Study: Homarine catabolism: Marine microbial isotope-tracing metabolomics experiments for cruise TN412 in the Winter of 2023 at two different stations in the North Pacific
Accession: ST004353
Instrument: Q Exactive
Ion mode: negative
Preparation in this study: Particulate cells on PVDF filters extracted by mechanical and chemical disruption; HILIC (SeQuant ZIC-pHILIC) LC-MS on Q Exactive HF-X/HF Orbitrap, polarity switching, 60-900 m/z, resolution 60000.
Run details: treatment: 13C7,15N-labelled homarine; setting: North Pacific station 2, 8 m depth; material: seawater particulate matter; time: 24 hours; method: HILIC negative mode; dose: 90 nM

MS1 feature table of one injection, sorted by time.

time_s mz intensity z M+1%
442 149.035 5.2e4 - -
442 170.072 5.1e4 - -
442 61.027 7.3e4 - -
444 103.029 5.9e4 - -
444 126.066 5.0e4 - -
445 61.004 6.8e4 - -
445 121.028 5.4e4 - -
446 95.979 1.9e5 - -
446 140.977 1.5e5 - -
446 116.928 1.4e5 - -
446 146.965 8.8e4 - -
446 152.002 7.6e4 - -
446 206.950 6.3e4 - -
446 442.853 6.1e4 - -
446 211.912 5.2e4 - -
447 135.019 7.2e4 - -
448 409.867 7.1e4 - -
449 170.047 8.5e4 - -
450 76.987 5.4e5 - -
450 107.024 4.7e5 - -
450 255.100 6.9e4 - -
450 129.030 6.2e4 - -
450 144.019 4.8e4 - -
450 232.084 4.7e4 - -
451 176.093 5.1e4 - -
452 203.057 4.7e4 - -
453 154.087 4.8e4 - -
454 101.023 5.3e4 - -
455 283.906 5.3e4 - -
455 130.086 1.8e5 - -
455 389.871 7.4e4 - -
455 83.032 5.7e4 - -
456 124.001 5.3e4 - -
458 121.028 5.5e4 - -
458 250.921 4.9e4 - -
459 139.062 8.5e4 - -
459 61.037 5.5e4 - -
459 68.024 5.1e4 - -
459 93.019 4.8e4 - -
459 226.109 4.7e4 - -
459 168.041 4.7e4 - -
459 199.170 4.6e4 - -
460 257.116 4.8e4 - -
461 61.017 4.6e5 - -
462 61.017 2.4e5 - -
462 61.036 8.7e4 - -
462 168.077 4.9e4 - -
462 101.023 4.8e4 - -
462 187.081 4.7e4 - -
463 61.002 1.0e5 - -
464 80.964 5.3e5 - -
464 180.052 6.5e4 - -
464 66.017 5.2e4 - -
465 61.001 4.3e5 - -
465 207.088 6.0e4 - -
465 179.093 5.5e4 - -
465 87.019 4.9e4 - -
465 149.071 4.6e4 - -
467 283.907 7.0e4 - -
467 303.903 7.0e4 - -
467 442.853 5.7e4 - -
467 718.762 4.9e4 - -
468 151.039 4.6e4 - -
470 356.885 6.9e4 - -
471 548.818 5.3e4 - -
471 495.836 5.0e4 - -
473 167.057 1.3e5 - -
473 215.105 5.4e4 - -
474 185.083 2.2e5 - -
474 183.067 1.8e5 - -
474 158.046 1.6e5 - -
474 138.030 1.4e5 - -
474 228.089 1.3e5 - -
474 155.036 1.1e5 - -
474 61.027 7.4e4 - -
474 242.105 7.2e4 - -
474 108.044 6.6e4 - -
474 250.921 4.6e4 - -
475 96.056 4.0e5 - -
475 187.062 3.0e5 - -
475 146.035 2.9e5 - -
475 190.073 2.6e5 - -
475 213.089 2.3e5 - -
475 156.056 2.1e5 - -
475 225.089 2.0e5 - -
475 117.020 1.6e5 - -
475 227.105 1.3e5 - -
475 237.089 1.3e5 - -
475 199.073 1.1e5 - -
475 257.116 9.5e4 - -
475 131.043 8.8e4 - -
475 137.071 7.9e4 - -
475 66.017 7.7e4 - -
475 226.073 7.6e4 - -
475 103.029 7.3e4 - -
475 149.071 6.1e4 - -
475 179.093 6.0e4 - -
475 226.110 5.8e4 - -
475 222.078 5.8e4 - -
475 244.084 5.5e4 - -
